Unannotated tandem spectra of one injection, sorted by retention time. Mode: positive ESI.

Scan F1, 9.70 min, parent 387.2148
peakList:
  387.2154: 100
  355.1887: 30
  369.2044: 16
  159.1166: 15
  145.1006: 13
  107.0851: 13
  309.1828: 12
  95.0851: 12
  109.0643: 11
  121.1004: 11
  119.0851: 11
  131.0853: 11
  225.1259: 11
  355.1526: 11
  105.0695: 11
  133.1005: 10
  171.1160: 10
  173.0954: 10
  149.0956: 10
  369.2437: 9
  185.1320: 6
  211.1110: 6
  327.1929: 6
  313.1776: 6
  123.0796: 6
  337.1764: 6
  295.1667: 6
  111.0799: 6
  147.1164: 6
  369.1656: 6
  173.1322: 5
  93.0697: 5
  147.0797: 5
  157.1005: 5
  227.1421: 5
  201.1273: 5

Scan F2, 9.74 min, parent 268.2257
peakList:
  95.0852: 100
  81.0697: 99
  109.1008: 88
  251.1995: 50
  123.1163: 46
  121.1005: 35
  135.1164: 33
  268.2265: 28
  93.0696: 25
  83.0854: 22
  215.1781: 22
  149.1325: 21
  97.1009: 15
  133.1006: 15
  205.1942: 15
  107.0850: 14
  79.0540: 13
  119.0851: 12
  233.1883: 11
  147.1160: 6
  151.1114: 6
  191.1422: 6
  177.1269: 5
  173.1322: 5
  159.1162: 5
  137.1323: 5
  105.0693: 5
  137.0955: 4
  91.0537: 4
  149.0957: 4
  123.0800: 4
  145.1009: 4
  148.1204: 3
  251.1722: 3
  219.1375: 3
  195.1372: 3

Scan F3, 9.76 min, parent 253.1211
peakList:
  235.1107: 100
  175.0745: 89
  253.1210: 71
  207.0795: 10
  105.0330: 6
  220.0875: 5
  193.1005: 2
  178.0766: 2

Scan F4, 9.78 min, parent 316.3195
peakList:
  316.3195: 100
  106.0858: 23
  88.0754: 11
  85.1009: 4
  102.0911: 1
  275.1011: 1
  298.3096: 1
  267.1583: 1

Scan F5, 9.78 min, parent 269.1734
peakList:
  195.1371: 100
  109.1007: 19
  149.1320: 17
  269.1738: 13
  135.0798: 12
  139.0747: 12
  191.1423: 11
  151.1476: 11
  137.0955: 10
  193.1578: 9
  167.1424: 9
  95.0852: 7
  237.1478: 7
  107.0849: 6
  223.1683: 5
  125.0957: 5
  175.1478: 5
  167.1056: 4
  173.1321: 4
  251.1995: 4
  123.1162: 4
  151.1115: 3
  121.1005: 3
  135.1159: 3
  83.0855: 3
  111.0797: 3
  209.1517: 3
  219.1372: 3
  153.0901: 3
  187.1798: 3
  177.1270: 3
  119.0851: 3
  81.0697: 3
  93.0695: 2
  123.0799: 2
  133.1007: 2

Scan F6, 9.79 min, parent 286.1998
peakList:
  195.1371: 100
  269.1733: 89
  223.1684: 56
  191.1422: 16
  149.1320: 13
  167.1061: 12
  135.0798: 11
  237.1474: 11
  109.1007: 11
  193.1576: 8
  95.0851: 7
  151.1475: 7
  219.1375: 7
  173.1318: 6
  251.1624: 6
  139.0746: 6
  137.0952: 5
  209.1529: 5
  255.1581: 5
  175.1477: 4
  167.1423: 4
  107.0851: 4
  153.0902: 3
  195.1011: 3
  125.0952: 3
  163.1474: 3
  93.0695: 3
  233.1530: 3
  81.0696: 2

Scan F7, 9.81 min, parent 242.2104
peakList:
  189.1627: 100
  95.0852: 89
  109.1006: 64
  97.1008: 62
  81.0698: 61
  159.9684: 58
  177.9793: 49
  207.1737: 41
  131.9735: 39
  123.1163: 33
  83.0852: 33
  242.2105: 29
  133.1005: 27
  119.0852: 22
  111.1164: 21
  107.0851: 21
  149.9845: 19
  125.0954: 19
  225.1839: 19
  121.1006: 18
  147.1162: 12
  137.0955: 10
  93.0695: 9
  85.0644: 9
  151.1115: 7
  165.1634: 7
  105.0691: 7
  123.0798: 7
  165.1267: 7
  161.1307: 5
  200.9947: 5
  147.9676: 5

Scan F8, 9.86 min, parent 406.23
peakList:
  406.2293: 100
  324.1513: 43
  174.1269: 10
  357.2047: 3
  389.2318: 2
  311.1991: 2
  177.1266: 2
  371.2201: 2
  95.0853: 1
  159.1161: 1
  135.1165: 1
  339.1948: 1
  81.0696: 1
  107.0852: 1
  121.1008: 1
  343.2254: 1

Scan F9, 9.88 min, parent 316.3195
peakList:
  316.3196: 100
  106.0858: 24
  88.0754: 10
  85.1009: 3
  270.1920: 2
  298.3083: 1

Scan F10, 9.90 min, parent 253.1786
peakList:
  197.1163: 100
  141.0540: 45
  179.1059: 18
  253.1787: 17
  97.0280: 8
  123.0435: 8
  221.1528: 5
  175.1474: 4
  151.1110: 3
  95.0487: 3
  193.1575: 2
  99.0437: 2
  137.0957: 2

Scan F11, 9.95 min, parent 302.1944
peakList:
  253.1423: 100
  225.1476: 67
  211.1319: 60
  267.1578: 60
  167.1059: 59
  113.0592: 57
  131.0697: 42
  169.0851: 41
  197.1527: 31
  85.0646: 25
  81.0697: 23
  95.0852: 23
  207.1366: 21
  179.1427: 17
  285.1687: 17
  111.0801: 16
  95.0488: 16
  151.0746: 15
  137.1316: 15
  141.0904: 13
  139.0745: 11
  165.1266: 10
  285.2044: 10
  267.1883: 7
  225.1269: 5
  97.0645: 4
  163.1478: 4
  109.0645: 4
  197.0800: 4
  270.1555: 4
  83.0855: 4
  235.1688: 4
  121.1010: 4
  242.1551: 4
  284.1717: 4
  242.1231: 3

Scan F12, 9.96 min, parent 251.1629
peakList:
  219.1369: 100
  251.1630: 100
  191.1423: 76
  177.1268: 41
  209.1160: 38
  177.0910: 37
  121.1002: 35
  107.0852: 32
  173.1317: 27
  81.0697: 26
  95.0851: 26
  233.1527: 25
  163.1476: 22
  145.1008: 20
  131.0849: 20
  191.1055: 19
  109.1007: 18
  147.1163: 18
  159.0798: 18
  135.1162: 17
  159.1161: 17
  149.1319: 16
  149.0955: 15
  137.0956: 10
  119.0851: 10
  233.1895: 9
  93.0693: 9
  205.1582: 9
  133.1001: 9
  109.0644: 8
  105.0693: 8
  163.1118: 8
  175.1475: 8
  151.1109: 7
  173.0954: 7
  123.0799: 7

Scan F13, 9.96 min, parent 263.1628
peakList:
  189.1265: 100
  185.1317: 49
  231.1370: 47
  203.1422: 32
  171.1161: 22
  263.1628: 19
  189.0904: 17
  145.1003: 12
  133.1005: 7
  143.0850: 7
  157.1005: 7
  163.1113: 7
  119.0849: 6
  203.1057: 6
  95.0849: 6
  147.1163: 6
  147.0796: 6
  121.1008: 6
  161.1320: 5
  107.0849: 5
  213.1265: 5
  175.1473: 5
  159.1164: 5
  245.1526: 5
  131.0849: 5
  109.1009: 5
  161.0951: 4
  125.0954: 4
  245.1881: 4
  93.0695: 4
  175.1105: 4
  217.1570: 2
  105.0695: 2
  170.1084: 2
  249.1471: 2
  89.0230: 2

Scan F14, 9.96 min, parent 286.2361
peakList:
  254.2103: 100
  208.2051: 15
  191.1785: 13
  95.0851: 12
  109.1007: 10
  135.1162: 9
  121.1006: 8
  209.1892: 7
  81.0697: 7
  152.1427: 6
  236.1998: 5
  83.0853: 4
  138.1271: 4
  201.1629: 4
  97.1008: 4
  107.0851: 3
  226.2154: 3
  149.1320: 3
  93.0695: 3
  218.1894: 3
  166.1582: 3
  123.1162: 3
  111.1163: 2
  97.0644: 2
  124.1114: 2
  237.1838: 2

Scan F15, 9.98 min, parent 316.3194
peakList:
  316.3194: 100
  106.0858: 23
  88.0753: 12
  85.1009: 2
  298.3086: 1
  255.2307: 1

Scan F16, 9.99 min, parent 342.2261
peakList:
  279.1942: 100
  275.1628: 93
  293.1732: 68
  229.1577: 54
  325.2003: 38
  247.1683: 32
  149.0954: 31
  311.1836: 25
  191.1056: 22
  257.1524: 22
  201.1627: 17
  219.1005: 15
  107.0850: 14
  109.1005: 13
  215.1422: 13
  95.0852: 11
  233.1528: 8
  121.1004: 8
  243.1366: 8
  187.1477: 7
  165.0903: 7
  233.1160: 7
  147.1162: 7
  265.1789: 7
  231.1740: 7
  133.1004: 6
  81.0696: 6
  159.1159: 6
  307.2249: 6
  307.1914: 5
  163.1104: 5
  111.0802: 5
  199.1474: 4
  173.0949: 4
  325.2361: 4
  135.1156: 4

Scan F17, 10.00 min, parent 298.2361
peakList:
  249.1839: 100
  266.2103: 78
  203.1787: 76
  221.1893: 59
  121.1007: 55
  81.0698: 50
  238.2155: 45
  95.0852: 41
  133.1004: 33
  109.1009: 31
  93.0696: 30
  147.1162: 28
  107.0851: 27
  135.1161: 25
  161.1320: 23
  123.1164: 22
  137.1319: 19
  119.0850: 18
  175.1472: 16
  83.0852: 16
  213.1632: 15
  105.0696: 14
  79.0541: 13
  137.0957: 13
  91.0539: 13
  97.1009: 11
  125.0951: 11
  97.0646: 11
  151.1111: 11
  263.1633: 10
  281.1733: 10
  280.2332: 10
  111.0799: 9
  99.0802: 9
  281.2095: 9
  221.1533: 9

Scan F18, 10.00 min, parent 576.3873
peakList:
  161.1320: 100
  123.1161: 98
  95.0851: 91
  121.1007: 91
  133.1006: 90
  93.0695: 85
  107.0851: 72
  207.1368: 70
  151.1111: 68
  81.0696: 64
  99.0800: 64
  119.0851: 64
  169.1214: 53
  109.1006: 49
  95.0488: 49
  105.0697: 39
  147.1163: 33
  159.1157: 32
  173.1314: 31
  139.0749: 31
  175.1468: 31
  291.2297: 30
  145.1008: 29
  135.1163: 27
  273.2191: 24
  123.0797: 24
  215.1787: 24
  97.0644: 24
  113.0591: 24
  171.1160: 22
  111.0801: 21
  157.0852: 20
  137.0954: 20
  163.1473: 20
  149.0955: 19
  189.1268: 18

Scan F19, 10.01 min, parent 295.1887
peakList:
  235.1685: 100
  263.1632: 82
  175.1472: 75
  217.1582: 72
  245.1526: 57
  295.1886: 50
  119.0851: 40
  95.0851: 39
  277.1780: 34
  109.1008: 33
  203.1421: 31
  147.1164: 27
  135.1159: 27
  199.1473: 27
  107.0851: 24
  157.1010: 23
  147.0800: 22
  161.0954: 22
  105.0694: 21
  161.1322: 21
  175.1107: 20
  185.1321: 19
  133.1006: 19
  81.0698: 19
  221.1531: 18
  173.1320: 12
  93.0694: 12
  171.1162: 11
  203.1066: 11
  277.2145: 10
  149.0955: 10
  135.0800: 10
  159.1166: 9
  123.1165: 9
  193.1577: 9
  189.1275: 9

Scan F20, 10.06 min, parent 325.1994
peakList:
  209.1160: 100
  237.1108: 85
  269.1366: 18
  153.0537: 9
  293.1727: 7
  191.1055: 5
  181.0484: 5
  111.0434: 5
  325.1993: 4
  115.0383: 3
  181.1212: 3
  219.1004: 3
  251.1259: 3

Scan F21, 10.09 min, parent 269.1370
peakList:
  209.1161: 100
  237.1109: 44
  251.1992: 23
  153.0540: 12
  109.1007: 8
  121.1006: 8
  111.0433: 8
  147.1163: 8
  228.2667: 8
  191.1054: 7
  81.0697: 7
  95.0850: 7
  181.0489: 7
  213.1109: 7
  135.1161: 6
  107.0850: 6
  163.1112: 6
  123.1164: 5
  187.1797: 5
  159.1161: 5
  145.1005: 5
  115.0385: 5
  215.1788: 5
  149.1317: 4
  97.0645: 4
  79.0542: 4
  219.1020: 4
  237.0903: 4
  93.0695: 3
  149.0956: 3
  83.0489: 3
  205.1212: 3
  233.1888: 3
  177.1264: 3
  251.1259: 3
  181.1217: 3

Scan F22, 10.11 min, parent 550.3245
peakList:
  331.2152: 100
  550.3257: 12
  174.1270: 12
  532.3295: 7
  172.1147: 3
  116.0524: 2

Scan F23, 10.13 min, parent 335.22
peakList:
  89.0594: 100
  85.1009: 51
  133.0854: 47
  195.1219: 39
  83.0853: 28
  335.2202: 24
  167.1423: 20
  261.1841: 16
  95.0852: 15
  107.0850: 10
  111.0800: 9
  177.1115: 9
  107.0698: 8
  121.1004: 8
  97.0645: 8
  97.1007: 7
  149.1314: 7
  303.1935: 7
  109.1009: 6
  119.0850: 6
  93.0695: 5
  151.0955: 5
  285.1826: 5
  123.1163: 5
  317.2099: 5
  303.1569: 5
  81.0698: 4
  275.1991: 4
  159.1163: 4
  161.0956: 3
  173.1320: 3
  169.0852: 3
  243.1727: 3
  149.0948: 3
  99.1163: 3
  201.1261: 3

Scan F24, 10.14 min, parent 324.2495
peakList:
  279.1941: 100
  324.2471: 72
  289.2122: 11
  307.2219: 9
  292.1627: 6
  307.1854: 6
  289.1765: 5
  261.1814: 5
  229.1560: 4
  247.1662: 4
  275.1595: 4
  119.0844: 4
  279.2235: 3
  95.0847: 3
  121.1003: 3

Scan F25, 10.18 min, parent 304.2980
peakList:
  304.2982: 100
  91.0539: 44
  212.2364: 25

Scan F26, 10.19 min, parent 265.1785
peakList:
  233.1527: 100
  205.1578: 32
  191.1421: 25
  265.1785: 14
  187.1472: 10
  173.1318: 10
  215.1424: 8
  121.1008: 7
  145.1005: 6
  177.0898: 6
  147.1162: 6
  149.0955: 5
  107.0851: 5
  119.0850: 5
  95.0850: 4
  247.1689: 4
  163.1115: 4
  81.0697: 4
  135.1163: 4
  133.1005: 4
  159.1163: 3
  109.1009: 3
  177.1631: 3
  105.0693: 3
  123.0799: 3
  131.0851: 3
  173.0952: 3
  197.1319: 3
  93.0696: 2
  149.1319: 2
  191.1055: 2
  135.0799: 2
  163.1473: 2
  189.1631: 2
  137.0956: 2
  187.1110: 2

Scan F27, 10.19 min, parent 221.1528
peakList:
  165.0904: 100
  221.1525: 64
  137.0593: 34
  137.0955: 29
  119.0851: 27
  151.0748: 26
  147.0801: 20
  133.1006: 17
  161.1316: 14
  175.1475: 12
  147.1157: 11
  156.9684: 9
  161.0949: 6
  121.1005: 5
  135.1164: 5
  203.1417: 5
  105.0697: 5
  109.1011: 5
  91.0540: 4
  163.1102: 3
  203.1789: 3
  123.1164: 3
  147.0898: 3
  193.1562: 3
  107.0851: 3
  111.0798: 3
  123.0799: 3
  81.0696: 3
  135.0792: 3
  95.0854: 2

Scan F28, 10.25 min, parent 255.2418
peakList:
  130.1583: 100
  255.2416: 38
  156.1375: 11
  83.0852: 2

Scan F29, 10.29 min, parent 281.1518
peakList:
  175.0746: 100
  263.1417: 90
  281.1521: 52
  235.1107: 6
  248.1185: 4
  133.0642: 3
  119.0849: 2
  266.1291: 2

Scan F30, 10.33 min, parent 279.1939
peakList:
  247.1681: 100
  201.1628: 24
  145.1005: 21
  159.1161: 20
  191.1057: 15
  205.1214: 9
  219.1734: 6
  279.1942: 5
  131.0849: 4
  119.0850: 3
  163.1110: 3
  173.1317: 3

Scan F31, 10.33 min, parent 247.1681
peakList:
  247.1682: 100
  145.1005: 43
  159.1162: 42
  201.1629: 37
  191.1056: 21
  205.1216: 11
  131.0849: 9
  89.0594: 9
  173.1322: 9
  219.1739: 8
  187.1472: 7
  119.0851: 7
  163.1109: 7
  107.0696: 6
  133.1005: 5
  95.0852: 5
  109.1008: 5
  121.1006: 5
  105.0695: 5
  229.1582: 5
  173.0957: 5
  124.0865: 4
  117.0694: 4
  85.1009: 4
  177.0905: 4
  107.0850: 4
  93.0694: 3
  187.1112: 3
  147.1163: 3
  91.0538: 2
  159.0799: 2
  215.1418: 2
  161.1318: 2
  135.0797: 1
  161.0959: 1
  151.0749: 1

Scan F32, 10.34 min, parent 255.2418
peakList:
  130.1584: 100
  255.2419: 43
  156.1377: 11
  83.0853: 2

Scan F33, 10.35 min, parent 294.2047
peakList:
  221.1164: 100
  203.1057: 41
  161.0955: 35
  165.0540: 18
  175.1111: 9
  179.1059: 8
  277.1786: 3

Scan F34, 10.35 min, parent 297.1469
peakList:
  237.1263: 100
  265.1211: 30
  222.1029: 24
  279.2299: 12
  95.0851: 11
  208.0876: 11
  121.1005: 9
  95.0488: 8
  81.0696: 8
  223.1098: 6
  135.1165: 5
  107.0851: 5
  297.1466: 5
  109.1008: 5
  123.1160: 5
  93.0696: 5
  265.1783: 4
  261.2201: 4
  147.1161: 4
  83.0852: 4
  133.1006: 4
  221.1887: 4
  91.0538: 3
  97.0643: 3
  109.0643: 3
  175.0748: 3
  119.0849: 3
  251.1050: 3

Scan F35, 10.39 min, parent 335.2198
peakList:
  335.2197: 100
  257.1889: 48
  285.1832: 42
  275.1991: 32
  147.1161: 24
  191.1423: 23
  121.1006: 19
  107.0849: 18
  303.1934: 16
  95.0850: 16
  267.1734: 15
  107.0484: 14
  159.1159: 14
  109.1007: 13
  119.0853: 13
  133.1008: 12
  317.2110: 12
  174.1264: 11
  173.1324: 11
  165.1274: 11
  81.0697: 10
  175.1476: 10
  83.0854: 9
  247.2056: 9
  123.0800: 9
  183.1167: 9
  145.1009: 9
  243.1740: 9
  93.0697: 8
  215.1429: 8
  123.1165: 8
  239.1795: 8
  217.1587: 8
  137.0956: 7
  201.1268: 7
  177.1270: 7

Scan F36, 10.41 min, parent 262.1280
peakList:
  172.1147: 100
  116.0523: 51
  262.1255: 36
  174.1271: 2

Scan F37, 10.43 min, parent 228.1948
peakList:
  95.0851: 100
  175.1474: 77
  109.1008: 65
  81.0697: 39
  83.0854: 34
  193.1579: 31
  97.1008: 26
  119.0851: 22
  133.1006: 22
  163.9642: 17
  228.1953: 16
  147.1161: 13
  151.1475: 11
  111.0801: 11
  211.1687: 11
  93.0696: 10
  116.9513: 9
  137.0957: 9
  97.0645: 9
  107.0850: 8
  105.0696: 7
  123.1161: 7
  149.1319: 7
  85.0646: 7
  135.1163: 6
  121.1008: 6
  123.0801: 6
  117.9587: 6
  91.0537: 6
  134.9618: 6
  118.9670: 6
  111.1164: 5
  79.0541: 4
  151.1114: 4
  145.9535: 4
  99.0801: 4

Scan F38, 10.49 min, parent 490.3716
peakList:
  104.1065: 100
  490.3714: 94
  132.1013: 20
  174.1266: 4
  86.0960: 3
  121.1004: 3
  95.0852: 2
  109.1006: 2
  252.1436: 2
  120.0802: 2
  81.0696: 2

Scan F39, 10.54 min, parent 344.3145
peakList:
  88.0754: 100
  283.2616: 50
  344.3142: 40
  106.0858: 25
  295.2249: 6
  95.0851: 2

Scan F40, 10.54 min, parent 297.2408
peakList:
  279.2304: 100
  95.0851: 79
  95.0487: 77
  81.0697: 57
  221.1892: 49
  109.1007: 43
  109.0645: 38
  121.1007: 37
  135.1158: 26
  265.1216: 24
  107.0850: 24
  83.0854: 22
  133.1007: 20
  93.0695: 20
  261.2207: 19
  280.1971: 18
  123.1162: 18
  161.1319: 17
  147.1161: 16
  97.1008: 15
  119.0849: 14
  97.0645: 14
  155.1423: 14
  187.1474: 13
  145.1006: 13
  85.0645: 12
  149.1319: 12
  179.1422: 12
  237.1267: 12
  85.1012: 12
  123.0798: 11
  79.0540: 11
  243.2082: 11
  137.0955: 7
  159.1169: 7
  205.1574: 6

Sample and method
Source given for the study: environmental samples
MS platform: Q Exactive
Study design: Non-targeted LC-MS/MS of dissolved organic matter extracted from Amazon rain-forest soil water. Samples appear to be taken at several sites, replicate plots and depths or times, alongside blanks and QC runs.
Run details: method: C18 reverse phase, positive mode, Q Exactive; material: soil dissolved organic matter; extract: solid phase extraction (PPL), methanol
Project: Soil DOM
MassIVE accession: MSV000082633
